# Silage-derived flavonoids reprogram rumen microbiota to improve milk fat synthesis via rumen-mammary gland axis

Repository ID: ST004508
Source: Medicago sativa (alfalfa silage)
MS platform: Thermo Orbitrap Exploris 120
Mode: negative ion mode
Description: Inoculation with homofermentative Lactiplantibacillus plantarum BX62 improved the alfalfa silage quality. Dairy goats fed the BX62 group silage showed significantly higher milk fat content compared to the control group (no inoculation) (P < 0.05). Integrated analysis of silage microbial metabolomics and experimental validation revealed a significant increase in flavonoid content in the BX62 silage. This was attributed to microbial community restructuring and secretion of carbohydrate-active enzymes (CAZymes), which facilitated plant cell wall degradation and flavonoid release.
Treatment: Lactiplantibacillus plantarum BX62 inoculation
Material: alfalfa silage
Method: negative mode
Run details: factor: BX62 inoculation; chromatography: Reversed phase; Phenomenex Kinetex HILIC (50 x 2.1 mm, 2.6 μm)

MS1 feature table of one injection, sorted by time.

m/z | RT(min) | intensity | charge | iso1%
1043.5030 | 3.93 | 4.4e6 | 1 | 60
601.2879 | 3.93 | 3.6e6 | - | -
209.0938 | 3.93 | 2.6e6 | - | -
271.0600 | 3.93 | 2.1e6 | - | -
520.2397 | 3.93 | 1.6e6 | 2 | 60
343.2837 | 3.93 | 1.4e6 | - | -
853.4203 | 3.93 | 1.0e6 | - | -
379.2603 | 3.93 | 7.2e6 | 1 | 22
401.2890 | 3.93 | 3.9e6 | 1 | 28
429.2479 | 3.93 | 3.5e6 | 1 | 23
343.1660 | 3.93 | 3.4e6 | 1 | 20
271.1539 | 3.93 | 3.0e6 | - | -
1000.4993 | 3.93 | 2.5e6 | 2 | 71
993.4778 | 3.93 | 2.4e6 | 1 | 47
255.0651 | 3.93 | 2.3e6 | - | -
999.4791 | 3.93 | 2.2e6 | 2 | 110
533.2475 | 3.93 | 1.9e6 | 2 | 58
574.2562 | 3.93 | 1.8e6 | - | -
249.1484 | 3.93 | 1.8e6 | - | -
377.2446 | 3.93 | 1.6e6 | - | -
867.4334 | 3.93 | 1.4e6 | - | -
341.1508 | 3.93 | 1.4e6 | - | -
609.1227 | 3.93 | 1.2e6 | - | -
1021.4734 | 3.93 | 1.2e6 | 2 | 104
235.1329 | 3.93 | 1.1e6 | - | -
320.1524 | 3.93 | 1.0e6 | - | -
619.4187 | 3.93 | 1.0e6 | - | -
515.2484 | 3.93 | 1.0e6 | 2 | 59
633.3978 | 3.93 | 1.0e6 | - | -
405.0836 | 3.93 | 9.8e5 | - | -
573.2532 | 3.94 | 8.4e6 | 2 | 55
956.9788 | 3.94 | 4.6e6 | 1 | 27
341.2316 | 3.94 | 3.1e6 | 1 | 26
406.2791 | 3.94 | 1.7e6 | - | -
415.0653 | 3.94 | 1.6e6 | - | -
635.4143 | 3.94 | 1.3e6 | - | -
443.2270 | 3.94 | 1.2e6 | - | -
617.4032 | 3.94 | 1.1e6 | - | -
955.9579 | 3.95 | 3.4e6 | - | -
659.4711 | 3.95 | 1.9e6 | 1 | 39
495.2105 | 3.95 | 1.8e6 | 2 | 71
802.4221 | 3.95 | 1.7e6 | 2 | 83
370.1852 | 3.95 | 1.3e6 | - | -
429.1576 | 3.95 | 1.1e6 | - | -
411.2186 | 3.95 | 1.0e6 | 2 | 60
934.4655 | 3.95 | 1.0e6 | 2 | 101
365.2083 | 3.95 | 7.7e6 | 1 | 21
392.2272 | 3.95 | 6.8e6 | 1 | 20
283.0600 | 3.95 | 6.7e6 | 1 | 20
463.2239 | 3.95 | 5.2e6 | 1 | 19
426.2841 | 3.95 | 3.4e6 | 1 | 23
295.1539 | 3.95 | 2.8e6 | - | -
1026.4850 | 3.95 | 2.7e6 | 2 | 115
911.4237 | 3.96 | 7.6e6 | 1 | 47
644.3029 | 3.96 | 1.3e6 | 2 | 83
326.2044 | 3.96 | 4.8e6 | - | -
925.4782 | 3.96 | 1.8e6 | - | -
933.4389 | 3.96 | 1.6e6 | 2 | 119
926.9522 | 3.96 | 1.5e6 | - | -
1004.4679 | 3.96 | 1.2e6 | 2 | 126
394.2434 | 3.96 | 1.2e6 | - | -
536.2336 | 3.96 | 1.2e6 | - | -
451.2020 | 3.96 | 1.1e6 | - | -
705.8921 | 3.96 | 1.1e6 | - | -
474.2844 | 3.97 | 5.2e6 | 1 | 34
237.1485 | 3.97 | 4.8e6 | 1 | 14
253.0493 | 3.97 | 4.2e6 | - | -
357.2630 | 3.97 | 4.1e6 | 1 | 24
453.1418 | 3.97 | 3.3e6 | 1 | 23
485.2373 | 3.97 | 3.2e6 | 2 | 51
463.7261 | 3.97 | 2.9e6 | - | -
319.1538 | 3.97 | 2.5e6 | - | -
322.2010 | 3.97 | 2.5e6 | - | -
553.4088 | 3.97 | 1.8e6 | 1 | 36
1097.5138 | 3.97 | 1.8e6 | 1 | 76
367.2242 | 3.97 | 1.6e6 | - | -
573.2888 | 3.97 | 1.2e6 | - | -
404.2107 | 3.97 | 1.2e6 | 2 | 58
853.9239 | 3.97 | 1.1e6 | - | -
697.4494 | 3.97 | 1.1e6 | - | -
823.4492 | 3.97 | 9.7e5 | - | -
350.2451 | 3.98 | 4.7e6 | 1 | 23
897.4455 | 3.98 | 4.4e6 | 1 | 53
448.2191 | 3.98 | 4.4e6 | 2 | 60
449.3255 | 3.98 | 2.5e6 | 1 | 32
372.2009 | 3.98 | 1.3e6 | - | -
273.1695 | 3.98 | 1.1e6 | - | -
641.4590 | 3.98 | 1.1e6 | - | -
621.4346 | 3.98 | 1.9e6 | 1 | 44
623.4500 | 3.98 | 1.5e6 | - | -
781.4353 | 3.98 | 1.2e6 | 1 | 57
404.2999 | 3.98 | 1.1e6 | - | -
639.2263 | 3.98 | 1.1e6 | - | -
926.4763 | 3.98 | 1.0e6 | - | -
185.1174 | 3.99 | 3.4e6 | - | -
239.0586 | 3.99 | 2.6e6 | - | -
257.1747 | 3.99 | 2.0e6 | - | -
231.1591 | 3.99 | 1.5e6 | - | -
347.1790 | 3.99 | 1.4e6 | - | -
359.2424 | 3.99 | 9.9e5 | - | -
